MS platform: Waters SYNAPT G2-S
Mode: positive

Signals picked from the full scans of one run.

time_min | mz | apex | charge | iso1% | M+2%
19.15 | 334.332 | 1.4e3 | - | - | -
19.15 | 1024.281 | 1.1e3 | - | - | -
19.15 | 444.047 | 1.5e3 | - | - | -
19.15 | 1055.274 | 1.9e3 | - | - | -
19.15 | 950.263 | 1.6e3 | 1 | 43 | -
19.16 | 1096.300 | 1.6e3 | - | - | -
19.22 | 334.329 | 1.0e3 | - | - | -
19.24 | 160.046 | 1.8e3 | - | - | -
19.24 | 1128.291 | 1.3e3 | - | - | -
19.24 | 448.041 | 1.1e3 | - | - | -
19.30 | 1055.281 | 1.6e3 | - | - | -
19.30 | 983.254 | 1.2e3 | - | - | -
19.32 | 1129.295 | 1.1e3 | - | - | -
19.36 | 459.465 | 9.5e2 | - | - | -
19.37 | 909.244 | 1.0e3 | - | - | -
19.38 | 1129.290 | 1.5e3 | - | - | -
19.38 | 230.101 | 1.1e3 | - | - | -
19.39 | 1057.277 | 1.3e3 | 1 | 40 | -
19.40 | 1171.314 | 1.2e3 | - | - | -
19.41 | 1098.295 | 1.3e3 | - | - | -
19.42 | 446.046 | 1.4e3 | - | - | -
19.48 | 980.258 | 1.8e3 | - | - | -
19.49 | 1171.321 | 1.0e3 | - | - | -
19.50 | 876.246 | 1.2e3 | - | - | -
19.51 | 1097.297 | 2.0e3 | 1 | 53 | -
19.53 | 687.186 | 2.2e3 | - | - | -
19.55 | 1170.322 | 9.9e2 | - | - | -
19.58 | 908.245 | 1.6e3 | - | - | -
19.59 | 688.191 | 1.1e3 | - | - | -
19.60 | 1024.285 | 1.3e3 | 1 | 30 | -
19.60 | 538.152 | 1.2e3 | - | - | -
19.60 | 1169.310 | 9.9e2 | - | - | -
19.62 | 835.213 | 9.9e2 | - | - | -
19.62 | 834.223 | 2.7e3 | - | - | -
19.62 | 230.100 | 9.9e2 | - | - | -
19.66 | 1097.307 | 1.1e3 | - | - | -
19.77 | 949.263 | 2.6e3 | - | - | -
19.84 | 1056.281 | 9.2e2 | - | - | -
19.86 | 908.237 | 2.2e3 | - | - | -
19.86 | 334.331 | 1.4e3 | - | - | -
